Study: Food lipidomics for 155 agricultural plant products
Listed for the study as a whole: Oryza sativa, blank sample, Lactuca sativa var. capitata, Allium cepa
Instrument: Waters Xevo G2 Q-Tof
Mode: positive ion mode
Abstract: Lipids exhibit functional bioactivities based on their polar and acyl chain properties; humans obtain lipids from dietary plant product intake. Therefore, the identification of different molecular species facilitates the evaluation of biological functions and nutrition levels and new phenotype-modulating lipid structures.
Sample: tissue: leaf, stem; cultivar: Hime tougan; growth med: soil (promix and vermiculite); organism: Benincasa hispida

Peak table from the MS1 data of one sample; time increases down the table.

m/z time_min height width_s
850.8351 9.35 4.0e2 6
137.1048 9.35 3.2e2 3
427.3800 9.36 6.6e2 10
714.4906 9.36 6.5e2 5
906.8522 9.37 8.3e2 5
151.1201 9.37 5.4e2 3
678.6199 9.38 1.0e3 5
791.7634 9.38 7.8e2 4
720.6662 9.38 7.2e2 5
735.6672 9.38 3.7e2 6
909.8096 9.39 4.9e2 3
689.4929 9.41 6.2e2 7
183.1470 9.41 5.9e2 5
1371.2587 9.41 5.2e2 3
679.6334 9.41 3.8e2 4
779.7646 9.41 3.2e2 5
728.6903 9.41 1.7e3 3
758.5598 9.41 1.0e3 3
395.3585 9.41 9.0e2 4
946.8731 9.41 7.8e2 7
894.5488 9.41 5.5e2 7
737.6895 9.41 4.2e2 5
909.6417 9.41 3.5e2 1
716.5269 9.41 3.5e2 4
677.6166 9.41 1.8e3 6
728.6758 9.41 1.7e3 1
906.8404 9.41 1.3e3 6
398.3837 9.41 8.9e2 5
691.4891 9.41 8.3e2 1
823.7389 9.41 3.7e2 2
139.1159 9.41 3.7e2 4
932.8391 9.41 3.2e2 3
994.8659 9.42 1.0e3 3
720.6561 9.42 6.7e2 4
171.1487 9.42 5.2e2 2
673.4665 9.42 4.8e2 1
279.1593 9.42 3.4e2 6
156.1368 9.42 3.3e2 3
860.8101 9.42 1.3e3 3
188.9549 9.42 1.1e3 3
714.5052 9.42 7.9e2 3
820.8031 9.42 5.6e2 3
1038.9451 9.42 5.3e2 3
545.5047 9.43 1.6e3 5
536.4356 9.43 1.5e3 9
392.2824 9.43 6.6e2 2
1020.8874 9.43 3.9e2 2
155.1166 9.43 5.0e2 9
859.8018 9.44 8.1e2 3
712.4893 9.44 7.6e2 8
830.7096 9.44 6.5e2 2
909.6535 9.44 6.2e2 1
155.1193 9.44 5.3e2 6
281.2473 9.44 5.3e2 1
710.4803 9.44 4.4e2 3
752.7374 9.44 3.6e2 2
301.2188 9.44 5.6e2 8
930.8235 9.44 4.9e2 2
625.6676 9.44 4.8e2 3
866.8182 9.44 4.7e2 3
832.7369 9.44 3.9e2 2
756.5501 9.44 3.6e2 2
714.4913 9.45 7.4e2 2
861.8111 9.45 6.9e2 6
536.4532 9.45 3.3e2 2
769.7261 9.45 3.2e2 2
391.2828 9.45 1.8e3 52
170.1213 9.45 6.5e2 2
183.1531 9.45 5.4e2 3
729.6885 9.45 4.7e2 2
844.7969 9.45 4.2e2 3
149.0152 9.45 4.0e2 1
693.4493 9.45 3.2e2 2
822.8179 9.45 4.3e2 1
945.8540 9.46 8.0e2 6
894.5163 9.46 5.0e2 2
710.4675 9.46 3.6e2 5
726.7012 9.46 9.8e2 4
906.8126 9.46 5.2e2 2
537.4430 9.46 3.9e2 2
190.9575 9.47 7.8e2 18
114.0919 9.47 7.4e2 2
118.0847 9.47 7.0e2 2
726.7114 9.47 1.4e3 5
624.6622 9.47 8.1e2 4
183.1443 9.47 7.3e2 3
257.2460 9.47 6.8e2 2
139.1224 9.47 6.7e2 6
717.4555 9.47 4.8e2 2
158.1544 9.47 3.2e2 5
170.1290 9.48 1.4e3 21
188.9580 9.48 1.2e3 14
893.5409 9.48 8.1e2 5
818.7826 9.48 1.5e3 2
830.7574 9.48 8.9e2 3
688.4978 9.48 8.7e2 3
727.6984 9.48 6.2e2 2
716.5214 9.48 5.9e2 5
129.0996 9.48 3.5e2 1
662.6801 9.49 1.4e3 4
